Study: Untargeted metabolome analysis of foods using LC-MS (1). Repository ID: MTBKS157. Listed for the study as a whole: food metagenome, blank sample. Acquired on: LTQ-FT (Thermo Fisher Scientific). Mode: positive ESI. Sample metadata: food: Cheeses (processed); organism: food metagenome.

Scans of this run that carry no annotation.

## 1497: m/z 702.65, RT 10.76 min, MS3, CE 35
{"peaks": [[634.712, 40.5], [566.871, 100.0], [498.799, 24.0], [441.029, 2.1], [430.853, 63.0], [294.800, 2.8]]}

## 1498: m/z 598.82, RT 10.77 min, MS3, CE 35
{"peaks": [[530.960, 100.0], [462.823, 79.7], [326.989, 15.5]]}

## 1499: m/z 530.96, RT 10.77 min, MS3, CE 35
{"peaks": [[462.906, 100.0], [394.867, 50.1], [327.079, 25.5]]}

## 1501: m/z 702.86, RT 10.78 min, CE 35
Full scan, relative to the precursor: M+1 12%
{"peaks": [[634.728, 35.1], [566.760, 100.0], [498.795, 12.8], [430.811, 49.0], [362.696, 4.8]]}

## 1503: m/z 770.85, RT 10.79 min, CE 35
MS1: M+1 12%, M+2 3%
{"peaks": [[702.688, 79.6], [634.775, 100.0], [566.738, 26.0], [498.813, 31.7], [430.901, 11.8], [362.799, 3.5]]}

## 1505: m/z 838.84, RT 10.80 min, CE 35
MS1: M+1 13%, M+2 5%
{"peaks": [[770.689, 44.8], [702.681, 100.0], [634.739, 10.7], [566.783, 25.6], [498.780, 2.5], [430.881, 8.6]]}

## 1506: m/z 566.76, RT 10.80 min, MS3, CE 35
{"peaks": [[498.890, 13.4], [430.829, 100.0], [362.826, 8.1]]}

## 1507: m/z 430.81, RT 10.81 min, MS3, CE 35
{"peaks": [[362.755, 100.0], [294.722, 11.9], [226.895, 12.1]]}

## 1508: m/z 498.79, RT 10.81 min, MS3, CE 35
{"peaks": [[430.779, 100.0], [362.822, 53.3], [226.854, 8.4]]}

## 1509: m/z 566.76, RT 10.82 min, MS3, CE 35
{"peaks": [[498.723, 14.8], [430.879, 100.0], [362.886, 12.9]]}

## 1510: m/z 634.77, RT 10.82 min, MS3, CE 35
{"peaks": [[566.818, 61.2], [498.847, 100.0], [498.240, 7.2], [430.822, 41.8], [362.771, 19.2]]}

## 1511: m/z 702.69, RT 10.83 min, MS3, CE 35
{"peaks": [[634.672, 43.7], [566.784, 100.0], [498.713, 9.8], [430.812, 55.1], [362.894, 3.6]]}

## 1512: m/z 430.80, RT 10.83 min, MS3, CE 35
{"peaks": [[362.766, 100.0], [294.804, 13.7], [226.922, 10.3]]}

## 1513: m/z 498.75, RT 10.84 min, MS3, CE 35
{"peaks": [[430.894, 100.0], [362.860, 44.5], [226.995, 4.6]]}

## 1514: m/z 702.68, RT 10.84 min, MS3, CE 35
{"peaks": [[634.715, 38.2], [566.833, 100.0], [498.838, 15.7], [430.888, 56.2], [362.759, 10.2]]}

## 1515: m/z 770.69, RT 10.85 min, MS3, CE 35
{"peaks": [[702.703, 94.6], [634.818, 100.0], [566.812, 30.2], [498.860, 25.6], [471.054, 4.1], [431.010, 11.6]]}

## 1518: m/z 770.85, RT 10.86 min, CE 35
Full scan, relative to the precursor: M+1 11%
{"peaks": [[702.667, 79.9], [634.717, 100.0], [566.752, 29.2], [498.826, 24.5], [430.890, 12.0], [362.808, 2.9]]}

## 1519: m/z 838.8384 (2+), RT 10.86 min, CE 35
{"peaks": [[1450.462, 3.8], [1246.526, 4.3], [1178.496, 3.7], [1110.619, 2.3], [1042.452, 2.3], [906.472, 2.1], [770.610, 41.8], [702.630, 100.0], [634.756, 16.9], [566.836, 22.2], [498.790, 3.5], [430.845, 11.4]]}

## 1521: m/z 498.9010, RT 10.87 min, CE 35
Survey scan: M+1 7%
{"peaks": [[430.903, 100.0], [362.768, 56.9], [226.869, 9.1]]}

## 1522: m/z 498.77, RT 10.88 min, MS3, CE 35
{"peaks": [[430.905, 100.0], [362.885, 53.8], [226.907, 8.9]]}

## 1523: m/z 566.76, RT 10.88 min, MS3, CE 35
{"peaks": [[498.781, 14.5], [430.822, 100.0], [362.758, 9.1]]}

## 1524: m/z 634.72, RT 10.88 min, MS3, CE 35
{"peaks": [[566.771, 62.7], [498.771, 100.0], [430.893, 34.2], [362.804, 16.2]]}

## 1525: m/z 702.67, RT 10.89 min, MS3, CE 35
{"peaks": [[634.737, 46.7], [566.848, 100.0], [498.907, 20.0], [430.878, 54.7], [362.836, 5.0], [294.830, 2.5], [226.759, 3.2]]}

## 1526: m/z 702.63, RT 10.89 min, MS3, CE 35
{"peaks": [[634.785, 36.1], [566.786, 100.0], [498.857, 15.7], [430.952, 44.5], [430.335, 7.1], [362.813, 6.8]]}

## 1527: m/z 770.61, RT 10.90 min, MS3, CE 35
{"peaks": [[702.665, 77.7], [634.862, 100.0], [566.877, 19.2], [498.823, 39.8], [497.333, 9.8], [431.053, 15.8], [317.903, 3.3]]}

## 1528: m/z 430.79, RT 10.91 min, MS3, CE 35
{"peaks": [[362.714, 100.0], [294.792, 12.7], [226.939, 10.0]]}

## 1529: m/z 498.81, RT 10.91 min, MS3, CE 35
{"peaks": [[430.893, 100.0], [362.872, 61.7], [226.927, 5.2]]}

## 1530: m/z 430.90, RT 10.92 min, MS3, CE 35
{"peaks": [[362.750, 100.0], [294.808, 14.5], [226.979, 7.0]]}

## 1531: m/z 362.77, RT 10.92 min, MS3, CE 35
{"peaks": [[226.814, 100.0]]}

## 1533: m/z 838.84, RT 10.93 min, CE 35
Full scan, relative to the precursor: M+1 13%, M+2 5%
{"peaks": [[770.725, 46.8], [702.711, 100.0], [634.780, 16.8], [566.858, 29.7], [498.788, 3.3], [430.892, 10.3]]}
